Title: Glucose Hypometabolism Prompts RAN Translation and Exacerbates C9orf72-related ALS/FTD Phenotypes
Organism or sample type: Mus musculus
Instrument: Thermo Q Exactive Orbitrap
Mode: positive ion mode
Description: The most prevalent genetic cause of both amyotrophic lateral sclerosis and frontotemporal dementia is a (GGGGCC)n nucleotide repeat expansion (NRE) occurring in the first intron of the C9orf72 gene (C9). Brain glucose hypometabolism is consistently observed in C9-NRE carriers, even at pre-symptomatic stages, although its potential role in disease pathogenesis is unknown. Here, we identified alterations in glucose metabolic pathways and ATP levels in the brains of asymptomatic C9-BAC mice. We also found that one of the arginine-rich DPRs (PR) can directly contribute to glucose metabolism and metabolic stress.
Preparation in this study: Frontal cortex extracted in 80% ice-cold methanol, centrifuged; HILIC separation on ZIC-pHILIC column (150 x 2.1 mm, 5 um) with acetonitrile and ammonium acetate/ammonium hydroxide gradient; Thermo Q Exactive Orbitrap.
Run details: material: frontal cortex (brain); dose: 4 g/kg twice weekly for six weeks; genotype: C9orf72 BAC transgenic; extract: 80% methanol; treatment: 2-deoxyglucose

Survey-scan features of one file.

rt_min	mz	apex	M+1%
7.90	155.081	1.9e5	-
7.90	161.107	1.0e5	-
7.90	141.102	6.0e4	-
7.90	257.073	5.9e4	-
7.90	136.051	5.6e4	-
7.90	123.091	5.4e4	-
7.90	114.055	5.0e4	-
7.90	174.112	5.0e4	-
7.90	284.124	4.7e4	-
7.90	79.989	3.6e4	-
7.90	214.098	3.0e4	-
7.90	160.075	2.8e4	-
7.90	161.070	2.7e4	-
7.90	273.069	2.4e4	-
7.92	257.096	2.1e5	-
7.92	635.195	9.3e4	23
7.92	276.125	8.9e4	-
7.92	180.101	5.9e4	-
7.92	219.097	4.4e4	-
7.92	158.165	3.8e4	-
7.92	172.097	2.9e4	-
7.92	83.057	2.5e4	-
7.94	246.094	6.2e4	-
7.94	216.122	5.6e4	-
7.94	400.242	4.5e4	-
7.94	106.086	4.0e4	-
7.94	214.126	3.4e4	-
7.94	158.012	2.8e4	-
7.94	134.071	2.7e4	-
7.94	203.125	2.3e4	-
7.96	137.045	4.5e5	-
7.96	74.060	1.3e5	-
7.96	103.086	1.2e5	-
7.96	166.107	5.8e4	-
7.96	251.138	5.2e4	-
7.96	194.084	4.3e4	-
7.96	271.139	4.2e4	-
7.96	228.195	3.7e4	-
7.96	334.963	3.2e4	-
7.96	92.070	2.7e4	-
7.96	392.286	2.5e4	-
7.99	134.117	1.6e5	-
7.99	269.123	1.0e5	-
7.99	192.122	8.4e4	-
7.99	135.002	7.8e4	-
7.99	339.132	7.2e4	-
7.99	305.161	5.5e4	-
7.99	106.045	4.7e4	-
7.99	179.994	3.7e4	-
7.99	236.037	3.5e4	-
8.01	212.127	1.5e5	-
8.01	117.102	6.7e4	-
8.01	128.081	5.2e4	-
8.01	252.015	5.0e4	-
8.01	233.914	4.6e4	-
8.01	230.033	3.7e4	-
8.01	170.117	3.5e4	-
8.01	252.065	3.2e4	-
8.03	132.076	3.5e5	7
8.03	215.138	2.2e5	12
8.03	152.070	1.6e5	-
8.03	228.097	8.0e4	-
8.03	109.076	5.4e4	-
8.03	262.980	4.3e4	-
8.03	159.027	2.8e4	-
8.05	94.065	2.1e5	-
8.05	291.069	9.6e4	-
8.05	146.165	9.3e4	-
8.05	129.065	5.4e4	-
8.05	160.116	4.6e4	-
8.05	601.332	3.5e4	-
8.05	290.268	3.2e4	-
8.05	257.149	2.7e4	-
8.05	211.038	2.5e4	-
8.05	199.107	2.4e4	-
8.05	140.081	2.4e4	-
8.07	213.123	2.7e5	-
8.07	217.118	2.5e5	-
8.07	166.072	1.6e5	-
8.07	116.064	1.2e5	-
8.07	270.143	9.6e4	-
8.07	240.108	7.0e4	-
8.07	185.114	4.5e4	-
8.07	405.198	3.6e4	-
8.07	161.117	3.2e4	-
8.07	176.164	3.2e4	-
8.07	134.060	2.8e4	-
8.07	224.185	2.8e4	-
8.07	260.196	2.7e4	-
8.07	393.296	2.6e4	-
8.07	307.043	2.6e4	-
8.07	163.125	2.4e4	-
8.07	124.024	2.3e4	-
8.09	163.053	1.1e5	-
8.09	184.096	9.0e4	-
8.09	119.083	8.0e4	-
8.09	188.054	8.0e4	-
8.09	279.062	5.1e4	-
8.09	252.143	4.5e4	-
8.09	241.129	4.2e4	-
